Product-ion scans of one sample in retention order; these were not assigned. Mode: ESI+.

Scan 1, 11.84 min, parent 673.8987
150.136, 17
158.975, 20
200.969, 100
226.971, 81
227.978, 23
243.964, 24
245.277, 31
265.986, 77
268.014, 22
268.990, 19
287.233, 19
289.972, 20
303.007, 19
336.960, 48
374.967, 20
404.943, 28
498.941, 19
583.924, 20

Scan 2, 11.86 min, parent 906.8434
159.005, 16
227.009, 80
282.007, 9
295.015, 20
363.021, 46
364.027, 11
431.026, 100
432.022, 8
433.098, 11
499.031, 58
500.039, 14
567.039, 55
569.063, 8
635.042, 15
701.649, 8
703.053, 9
839.036, 9
903.955, 11

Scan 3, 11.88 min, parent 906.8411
159.018, 10
227.028, 41
229.035, 8
240.249, 7
240.274, 9
295.041, 18
363.049, 31
364.058, 11
431.058, 100
433.066, 13
499.073, 64
567.080, 42
568.070, 9
635.099, 11
703.096, 10
771.107, 14
839.133, 11
904.055, 7

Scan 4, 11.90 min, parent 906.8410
107.997, 6
159.015, 18
176.013, 6
227.023, 68
228.029, 9
241.278, 7
245.288, 6
295.042, 8
363.043, 58
379.032, 7
430.908, 6
431.055, 100
432.059, 7
433.066, 12
499.063, 53
567.073, 34
635.076, 17
839.113, 7

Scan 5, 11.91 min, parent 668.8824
91.006, 22
159.012, 53
201.015, 14
227.025, 94
229.041, 17
243.002, 17
265.007, 16
295.031, 36
363.044, 60
395.017, 23
431.052, 100
432.054, 15
471.103, 15
499.060, 45
557.058, 18
567.073, 49
568.084, 22
635.087, 18

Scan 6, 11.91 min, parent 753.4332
159.015, 8
227.026, 20
279.979, 9
342.949, 12
431.052, 22
444.064, 8
516.066, 10
609.109, 10
685.655, 100
686.656, 50
687.682, 22
692.151, 9
709.619, 32
710.605, 14
710.640, 11
711.600, 20
712.618, 18
713.629, 13

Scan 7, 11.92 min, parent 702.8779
159.011, 10
217.190, 2
227.020, 100
228.028, 5
229.025, 3
229.045, 2
295.026, 13
363.038, 30
364.043, 3
431.046, 14
493.021, 2
499.053, 4
567.078, 4

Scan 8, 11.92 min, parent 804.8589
91.009, 14
137.162, 16
138.164, 27
159.012, 28
174.993, 17
227.022, 100
242.992, 14
295.032, 23
363.040, 32
364.029, 15
421.001, 15
431.044, 52
500.048, 28
599.583, 16
601.070, 16
635.079, 19
703.064, 21
771.096, 14

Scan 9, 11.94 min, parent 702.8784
159.010, 8
227.017, 100
228.018, 6
229.017, 2
266.035, 3
295.025, 17
363.031, 26
364.025, 2
431.040, 13
432.043, 3
499.047, 7
700.888, 3

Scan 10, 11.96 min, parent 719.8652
135.043, 10
153.110, 10
201.012, 20
227.017, 100
228.014, 13
242.993, 18
244.013, 25
295.022, 19
312.017, 14
312.136, 11
334.047, 11
337.023, 27
353.188, 13
380.042, 15
392.024, 11
431.042, 19
447.059, 11
717.004, 11

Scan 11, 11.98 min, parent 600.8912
108.000, 9
159.006, 27
191.197, 8
226.930, 8
227.014, 100
228.011, 10
266.037, 12
293.018, 8
363.027, 27
396.999, 10
402.052, 9
431.036, 47
431.195, 8
434.126, 8
499.043, 28
500.041, 9
567.059, 19
598.776, 8

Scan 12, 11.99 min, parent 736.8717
159.006, 29
225.878, 18
227.010, 100
266.043, 14
363.020, 43
381.001, 17
431.027, 81
432.048, 17
461.144, 14
464.984, 15
473.030, 14
499.034, 41
527.589, 15
567.043, 24
571.022, 19
635.037, 28
704.076, 14
734.787, 18

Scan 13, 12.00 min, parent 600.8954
159.007, 13
174.982, 9
227.009, 100
228.017, 11
363.022, 50
366.026, 8
395.987, 8
430.333, 9
431.030, 41
434.045, 10
453.440, 9
463.293, 8
464.004, 9
495.260, 7
499.035, 16
547.292, 9
567.044, 18
598.565, 12

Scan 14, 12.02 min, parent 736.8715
125.163, 13
159.001, 19
227.008, 100
257.000, 15
295.010, 15
327.128, 14
363.020, 56
394.964, 14
425.226, 15
431.028, 42
431.091, 19
432.034, 18
434.192, 16
499.031, 38
567.033, 63
703.044, 39
704.054, 16
723.190, 14

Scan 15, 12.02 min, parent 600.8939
91.004, 10
159.003, 28
193.043, 8
227.007, 100
228.007, 11
266.026, 8
295.012, 20
296.019, 8
361.011, 11
363.017, 49
364.021, 10
394.985, 9
397.142, 9
405.011, 9
431.023, 14
567.032, 15
569.018, 9
572.022, 9

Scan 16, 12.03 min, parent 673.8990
106.975, 12
130.021, 10
201.003, 35
223.027, 14
227.011, 100
242.988, 11
266.028, 60
267.030, 14
305.047, 11
316.038, 10
337.013, 10
363.016, 31
402.040, 23
420.972, 11
473.008, 13
475.520, 11
575.188, 10
671.865, 11

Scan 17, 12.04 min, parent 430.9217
90.998, 19
116.933, 5
134.956, 5
148.982, 5
159.000, 100
160.007, 6
201.056, 5
218.152, 4
227.003, 36
228.005, 9
229.018, 6
231.083, 6
232.094, 8
247.191, 5
295.149, 5
311.366, 5
391.268, 6
429.421, 5

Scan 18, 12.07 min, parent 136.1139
91.078, 6
93.078, 5
94.089, 6
104.073, 5
106.090, 24
107.098, 5
108.972, 2
118.089, 7
119.097, 6
120.106, 58
120.134, 4
121.115, 100
121.141, 5
121.916, 4
122.119, 11
134.126, 15
134.153, 5

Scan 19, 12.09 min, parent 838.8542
90.996, 7
158.997, 15
226.998, 95
227.997, 6
295.001, 14
363.001, 76
364.008, 7
365.004, 9
431.003, 100
432.005, 11
433.006, 10
457.236, 5
499.006, 35
500.007, 11
567.011, 27
635.005, 9
703.021, 10
771.000, 10

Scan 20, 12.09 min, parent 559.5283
158.998, 16
172.987, 18
200.996, 16
204.223, 18
216.968, 31
218.968, 21
226.995, 100
272.224, 26
279.188, 16
305.234, 15
336.993, 14
353.976, 18
359.344, 14
379.275, 18
431.012, 16
475.451, 14
521.132, 14
557.284, 14

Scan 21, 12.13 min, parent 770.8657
158.992, 7
226.995, 55
253.155, 5
294.992, 15
362.997, 83
365.004, 5
430.999, 100
432.002, 10
498.014, 5
498.999, 64
500.000, 17
501.006, 6
502.439, 5
566.996, 49
567.997, 8
569.009, 5
635.007, 18
703.010, 13

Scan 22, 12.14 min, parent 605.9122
130.008, 15
131.019, 8
174.975, 12
198.016, 13
198.998, 10
200.990, 36
223.020, 17
226.992, 100
231.030, 9
242.961, 10
243.011, 9
266.017, 27
267.045, 11
295.004, 11
336.995, 16
354.189, 11
362.998, 11
378.998, 9

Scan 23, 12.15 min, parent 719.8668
130.010, 29
158.994, 18
220.264, 15
226.994, 100
228.002, 18
245.024, 17
294.989, 26
311.989, 24
339.001, 15
363.001, 18
372.428, 16
379.988, 17
404.996, 25
430.992, 36
499.015, 22
540.984, 26
649.597, 16
674.020, 15

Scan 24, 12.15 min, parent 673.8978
130.009, 14
158.994, 18
198.998, 14
200.988, 68
226.993, 49
266.012, 100
268.998, 13
311.992, 13
316.030, 12
334.020, 13
336.989, 40
363.001, 20
374.008, 15
403.019, 13
404.990, 12
446.974, 15
629.164, 13
671.687, 13

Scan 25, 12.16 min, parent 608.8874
106.969, 15
130.011, 28
158.992, 27
200.990, 100
201.993, 21
226.994, 90
266.014, 28
279.216, 16
310.982, 13
336.987, 29
337.985, 21
364.001, 13
379.985, 13
430.994, 27
448.995, 20
471.168, 15
475.360, 15
513.990, 13

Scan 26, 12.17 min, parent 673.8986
149.051, 13
158.991, 13
198.004, 12
200.991, 39
226.992, 44
227.997, 15
242.971, 32
266.013, 100
267.009, 14
268.022, 16
269.010, 13
295.001, 14
336.988, 26
362.988, 29
402.015, 24
470.011, 14
503.981, 14
537.141, 13

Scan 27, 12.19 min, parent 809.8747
119.098, 15
120.101, 14
135.129, 25
150.158, 100
151.160, 15
158.996, 29
200.994, 15
226.998, 53
266.019, 25
363.002, 35
402.017, 30
404.997, 15
431.001, 18
471.039, 20
473.003, 21
567.004, 14
583.984, 14
742.019, 15

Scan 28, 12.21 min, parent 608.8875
161.058, 17
199.026, 16
201.001, 100
227.008, 59
242.984, 13
266.027, 67
269.004, 24
337.012, 90
363.016, 49
378.985, 14
405.023, 60
431.021, 23
491.666, 18
514.993, 13
542.016, 14
568.025, 13
584.035, 22
606.551, 25

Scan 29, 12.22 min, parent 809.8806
130.018, 15
135.085, 17
150.164, 100
158.999, 20
227.011, 35
242.981, 15
266.031, 24
267.033, 16
337.016, 40
356.024, 16
363.020, 28
402.033, 35
405.018, 16
431.026, 39
432.033, 17
473.017, 27
507.432, 19
541.030, 28

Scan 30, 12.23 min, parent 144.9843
103.986, 100
105.988, 26
122.002, 56
123.006, 15
124.001, 18
131.095, 14
132.000, 44
132.105, 12
133.000, 12
133.996, 30

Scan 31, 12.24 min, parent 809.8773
130.027, 18
150.171, 49
159.014, 21
227.017, 100
266.037, 42
337.013, 47
363.031, 28
367.004, 26
402.060, 20
402.070, 36
405.026, 51
431.042, 32
470.058, 27
475.089, 21
541.074, 19
610.053, 22
648.765, 20
741.569, 19

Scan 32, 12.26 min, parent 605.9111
91.006, 19
130.027, 34
159.019, 57
168.202, 16
170.914, 20
198.040, 31
199.026, 23
201.016, 100
222.040, 19
227.027, 71
232.142, 24
243.006, 20
266.049, 69
269.132, 17
312.029, 19
337.044, 17
374.358, 17
545.706, 18

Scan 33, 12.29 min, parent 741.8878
158.990, 16
200.986, 21
226.991, 100
266.005, 47
269.006, 12
294.990, 19
336.984, 33
354.948, 13
362.992, 28
367.408, 11
402.000, 19
402.026, 18
431.027, 12
498.988, 14
531.588, 12
685.537, 11
738.683, 12
739.614, 12

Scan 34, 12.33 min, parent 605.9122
91.008, 19
130.029, 19
159.016, 48
201.017, 100
222.042, 19
227.024, 58
229.031, 20
232.123, 23
242.997, 30
244.014, 19
266.046, 84
268.051, 21
335.060, 16
337.031, 29
402.076, 20
543.041, 18
603.574, 16
603.617, 29

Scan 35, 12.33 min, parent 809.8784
150.175, 81
165.144, 19
201.014, 19
227.025, 100
229.029, 34
251.275, 20
266.048, 62
337.031, 30
341.276, 18
363.044, 42
402.066, 19
405.045, 37
422.035, 19
431.049, 32
448.042, 38
470.076, 45
473.057, 31
806.833, 19

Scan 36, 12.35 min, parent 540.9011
130.022, 29
133.024, 8
159.003, 13
196.159, 8
198.026, 8
201.005, 100
202.004, 7
216.974, 7
222.028, 8
227.010, 22
263.191, 8
266.031, 20
269.147, 7
271.047, 10
391.274, 9
406.017, 10
491.403, 7
537.730, 7

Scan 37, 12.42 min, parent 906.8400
158.983, 16
174.952, 6
226.980, 70
294.973, 10
362.970, 34
363.968, 5
430.968, 100
431.056, 5
431.975, 8
498.964, 32
499.969, 6
566.963, 38
634.960, 17
636.945, 5
702.953, 6
703.960, 5
770.936, 5
838.956, 10

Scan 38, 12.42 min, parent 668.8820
141.182, 9
158.983, 38
200.974, 11
226.978, 100
227.992, 12
228.977, 10
294.974, 12
362.973, 49
367.944, 13
391.251, 10
404.975, 9
430.968, 87
431.044, 10
463.256, 12
498.962, 24
539.036, 10
566.949, 36
634.957, 13

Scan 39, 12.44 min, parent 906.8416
158.974, 8
226.966, 58
227.973, 9
228.969, 13
242.938, 7
294.958, 13
362.952, 82
363.959, 14
365.297, 8
430.944, 100
431.949, 13
498.937, 52
566.933, 36
567.958, 8
634.923, 18
702.919, 11
702.931, 20
903.813, 8

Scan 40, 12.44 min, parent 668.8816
158.972, 14
226.968, 100
294.962, 13
294.998, 9
362.952, 61
363.139, 9
382.409, 10
418.895, 7
430.944, 39
498.943, 43
502.950, 7
506.993, 8
566.930, 17
602.437, 11
634.922, 17
636.916, 8
665.575, 8
665.724, 8

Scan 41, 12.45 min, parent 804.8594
158.975, 37
226.969, 100
227.973, 21
228.962, 14
294.963, 21
362.952, 17
404.939, 13
430.950, 63
431.942, 18
447.937, 12
548.165, 12
566.939, 17
576.972, 11
600.889, 14
634.927, 26
669.226, 14
702.924, 17
770.911, 19

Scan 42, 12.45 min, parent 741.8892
129.996, 17
158.974, 34
200.967, 27
226.967, 73
263.139, 16
265.980, 100
277.192, 17
284.926, 15
336.951, 29
401.967, 27
404.938, 31
430.944, 48
443.965, 20
446.930, 17
447.946, 17
465.004, 17
472.928, 26
738.730, 16

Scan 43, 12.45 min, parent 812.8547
150.138, 100
226.966, 35
242.808, 12
242.938, 11
267.978, 12
294.952, 17
352.168, 12
362.952, 19
401.968, 18
404.942, 15
469.953, 23
472.944, 20
515.938, 11
540.941, 23
542.961, 11
605.946, 15
608.926, 16
741.948, 11

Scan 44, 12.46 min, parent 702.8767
158.967, 15
226.957, 100
227.957, 7
294.947, 13
362.935, 31
363.941, 4
430.924, 12
454.675, 2
498.906, 3
566.906, 4

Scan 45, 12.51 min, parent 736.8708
90.975, 9
158.965, 22
172.159, 8
176.976, 8
226.949, 100
227.951, 15
228.954, 11
270.974, 10
294.943, 24
362.923, 31
430.913, 48
465.197, 8
469.914, 9
498.901, 28
499.901, 11
566.892, 31
567.895, 10
634.879, 12

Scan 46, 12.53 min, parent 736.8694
119.085, 8
158.874, 8
158.963, 13
226.952, 100
227.952, 9
294.988, 8
321.246, 8
362.930, 14
363.937, 12
399.022, 8
411.122, 9
430.914, 42
498.907, 11
566.892, 22
609.872, 8
639.884, 8
702.865, 13
734.528, 9

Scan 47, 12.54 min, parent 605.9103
106.951, 16
132.994, 15
158.964, 26
200.951, 100
218.913, 17
226.947, 48
265.962, 70
268.971, 13
269.075, 14
270.284, 20
293.135, 15
328.892, 15
334.933, 15
336.916, 17
362.923, 15
401.112, 16
447.274, 14
448.247, 16

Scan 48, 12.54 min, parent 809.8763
150.127, 37
158.963, 19
226.951, 100
253.934, 18
265.965, 16
294.944, 17
336.926, 38
359.185, 18
362.927, 58
401.936, 56
404.914, 28
420.894, 20
430.917, 29
441.924, 16
446.891, 17
469.928, 21
498.917, 30
540.894, 16

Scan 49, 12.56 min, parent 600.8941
158.961, 29
226.950, 100
227.966, 7
242.929, 7
243.940, 8
289.917, 6
294.941, 9
362.929, 40
394.929, 6
430.916, 33
431.910, 8
436.863, 9
463.198, 7
498.897, 12
566.889, 10
594.847, 6
597.629, 12
599.384, 7

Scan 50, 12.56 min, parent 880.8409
226.949, 100
256.975, 16
362.930, 23
393.294, 18
430.906, 25
430.945, 23
469.923, 28
472.923, 16
537.913, 27
540.899, 31
567.880, 17
605.901, 58
608.887, 23
609.872, 19
676.863, 17
702.868, 16
741.881, 22
787.843, 22

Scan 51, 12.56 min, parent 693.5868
129.987, 21
158.964, 37
216.919, 33
226.951, 76
282.944, 17
336.919, 26
352.901, 22
354.897, 18
362.925, 22
393.294, 19
420.882, 20
430.912, 17
430.942, 19
489.068, 17
592.839, 19
690.790, 27
690.850, 21
693.586, 100

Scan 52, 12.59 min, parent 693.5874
158.961, 15
158.984, 13
159.972, 12
226.951, 100
267.963, 13
294.938, 14
352.894, 31
354.897, 15
355.002, 13
355.145, 12
362.927, 18
404.915, 12
421.889, 12
430.911, 20
465.216, 15
472.920, 12
691.784, 12
693.586, 59

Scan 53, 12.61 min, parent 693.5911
158.965, 59
200.944, 15
216.924, 37
218.923, 18
226.950, 100
244.916, 16
301.217, 15
352.895, 43
354.891, 19
362.915, 16
366.897, 19
379.166, 21
391.283, 17
420.908, 22
430.920, 15
509.115, 16
540.863, 16
566.889, 16

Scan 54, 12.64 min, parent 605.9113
129.993, 17
130.987, 16
158.967, 17
197.976, 20
200.837, 17
200.950, 87
226.950, 91
230.925, 14
239.961, 17
242.933, 30
243.936, 20
265.963, 100
294.945, 21
308.972, 17
311.928, 23
336.928, 28
354.960, 17
362.935, 16

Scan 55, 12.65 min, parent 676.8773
158.961, 22
200.953, 29
226.951, 100
265.963, 71
336.925, 24
362.922, 23
366.900, 19
379.914, 20
399.191, 15
401.943, 26
404.917, 32
420.887, 15
430.919, 21
469.964, 15
472.900, 33
517.849, 18
579.912, 16
611.847, 15

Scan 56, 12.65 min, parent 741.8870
165.087, 14
184.065, 19
200.948, 47
226.949, 75
227.948, 15
265.963, 100
294.939, 19
306.939, 18
336.928, 44
362.923, 46
401.933, 26
402.267, 17
404.913, 17
404.923, 35
430.908, 16
505.953, 14
559.534, 15
683.654, 16

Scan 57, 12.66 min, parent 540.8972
129.989, 18
133.990, 10
134.998, 14
135.109, 11
158.969, 12
197.976, 20
200.952, 100
202.983, 9
208.101, 10
218.957, 8
226.949, 27
254.282, 10
265.962, 12
270.974, 9
275.164, 13
306.957, 12
310.899, 9
343.218, 9

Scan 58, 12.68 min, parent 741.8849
200.950, 22
226.951, 100
227.956, 13
265.963, 80
266.969, 15
336.929, 46
362.927, 32
369.206, 16
401.937, 20
402.934, 14
404.916, 35
409.158, 14
443.915, 14
472.890, 26
498.953, 13
539.289, 13
542.867, 13
634.877, 15

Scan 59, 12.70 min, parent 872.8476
151.131, 16
152.819, 14
158.964, 14
226.949, 100
362.924, 83
364.925, 14
430.918, 61
431.926, 24
489.952, 15
498.901, 32
499.907, 18
566.893, 23
597.791, 15
634.875, 28
705.051, 15
770.859, 20
772.855, 14
838.867, 16

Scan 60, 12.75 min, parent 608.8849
129.990, 8
135.000, 8
158.966, 33
173.079, 9
181.084, 8
200.950, 100
213.103, 8
226.951, 60
228.957, 11
263.129, 9
265.964, 25
266.952, 17
294.943, 10
336.079, 11
336.930, 19
362.928, 20
366.908, 9
534.456, 8

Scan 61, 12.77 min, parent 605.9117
158.964, 37
197.976, 23
200.954, 52
203.028, 14
226.893, 13
226.952, 100
227.956, 14
230.064, 15
242.930, 18
265.963, 64
266.963, 20
268.947, 26
291.140, 14
336.933, 36
362.926, 31
364.936, 14
430.926, 13
603.429, 19

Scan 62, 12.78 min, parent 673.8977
129.986, 21
149.024, 29
150.029, 19
158.966, 22
200.953, 63
226.953, 77
263.954, 18
265.964, 100
294.939, 14
336.933, 24
353.013, 14
362.936, 44
406.912, 14
430.908, 18
437.187, 14
472.884, 14
474.114, 17
526.967, 15

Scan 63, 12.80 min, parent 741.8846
158.969, 22
174.936, 20
200.953, 38
226.954, 91
242.929, 15
265.965, 100
268.935, 16
294.939, 23
298.908, 16
333.947, 17
336.933, 25
362.930, 40
401.942, 38
404.924, 21
430.918, 25
472.919, 17
578.935, 15
608.347, 15

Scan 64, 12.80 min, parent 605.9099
129.991, 30
158.964, 40
197.972, 13
200.954, 57
226.955, 100
227.954, 30
265.965, 61
269.964, 16
270.979, 14
284.300, 14
295.949, 11
333.951, 13
334.955, 12
336.930, 37
377.286, 15
394.314, 12
457.247, 12
603.405, 15

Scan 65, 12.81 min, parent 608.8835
129.982, 9
158.965, 21
197.976, 9
198.985, 11
200.956, 100
226.954, 35
265.966, 18
266.972, 11
270.969, 11
336.933, 27
338.945, 11
362.937, 10
382.890, 10
386.982, 12
391.316, 11
431.176, 9
437.310, 9
605.377, 10

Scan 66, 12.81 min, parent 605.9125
129.990, 27
130.991, 18
158.967, 40
197.978, 29
200.956, 100
201.953, 19
226.953, 77
242.932, 19
265.965, 97
301.142, 19
310.105, 25
325.240, 19
330.259, 16
338.949, 18
362.938, 22
401.939, 17
441.118, 18
602.462, 17

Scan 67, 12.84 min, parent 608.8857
158.960, 12
200.955, 100
226.953, 55
242.928, 36
267.091, 16
267.984, 14
268.971, 13
270.977, 13
336.932, 59
338.941, 12
362.931, 17
380.999, 12
401.947, 21
404.926, 31
447.913, 12
472.914, 13
498.908, 13
543.336, 12

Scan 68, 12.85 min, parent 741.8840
158.967, 31
200.954, 38
222.156, 15
226.956, 100
265.966, 44
333.950, 16
336.933, 71
360.311, 18
362.925, 24
378.916, 16
401.946, 24
404.922, 30
430.921, 30
468.914, 16
469.931, 24
472.939, 15
570.875, 17
707.866, 16

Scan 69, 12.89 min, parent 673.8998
129.987, 18
149.030, 18
158.970, 18
197.078, 19
200.953, 63
226.953, 100
244.948, 14
265.969, 51
295.163, 16
336.930, 29
352.903, 21
362.939, 34
401.934, 14
401.962, 15
404.924, 23
465.240, 18
514.922, 20
579.883, 15

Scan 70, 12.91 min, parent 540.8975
135.003, 17
158.960, 26
200.953, 100
201.962, 14
226.957, 86
265.966, 44
268.961, 20
281.143, 15
294.944, 14
336.931, 48
339.161, 13
362.925, 16
362.952, 24
376.943, 19
447.897, 15
479.344, 16
507.323, 15
539.345, 14

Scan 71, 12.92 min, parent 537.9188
129.990, 17
158.961, 25
162.940, 13
174.936, 11
197.975, 19
200.954, 100
200.989, 17
221.969, 12
226.953, 38
265.964, 22
333.013, 13
335.181, 14
336.929, 11
343.164, 13
347.228, 12
402.261, 11
499.103, 12
535.343, 11

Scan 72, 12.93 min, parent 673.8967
106.950, 16
129.984, 28
132.987, 16
150.025, 15
158.966, 37
174.941, 15
197.978, 14
200.951, 47
226.954, 100
265.963, 69
266.965, 23
302.989, 15
305.951, 14
334.991, 20
336.935, 40
404.924, 16
447.904, 21
498.912, 14

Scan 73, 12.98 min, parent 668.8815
90.978, 7
158.967, 30
226.953, 100
228.961, 6
294.943, 15
362.931, 61
363.939, 7
430.919, 52
431.923, 9
464.896, 8
472.903, 7
498.910, 30
566.899, 23
568.921, 6
634.871, 14
635.885, 9
665.439, 7
665.555, 11

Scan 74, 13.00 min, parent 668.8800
149.018, 5
158.966, 24
226.954, 100
227.957, 13
242.921, 5
294.941, 11
295.945, 5
362.930, 37
394.882, 5
430.918, 28
498.906, 22
499.898, 6
500.903, 5
503.103, 8
566.896, 8
634.887, 10
665.558, 8
666.565, 7

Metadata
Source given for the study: Scleractinia
MS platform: maXis
Preparation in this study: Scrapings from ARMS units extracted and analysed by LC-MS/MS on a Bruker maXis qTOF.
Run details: setting: coral reef with pH gradient, Papua New Guinea; material: ARMS unit scrapings; method: maXis qTOF LC-MS
Project: Papua New Guinea pH gradient ARMS
Tags: marine, coral, ARMS
MassIVE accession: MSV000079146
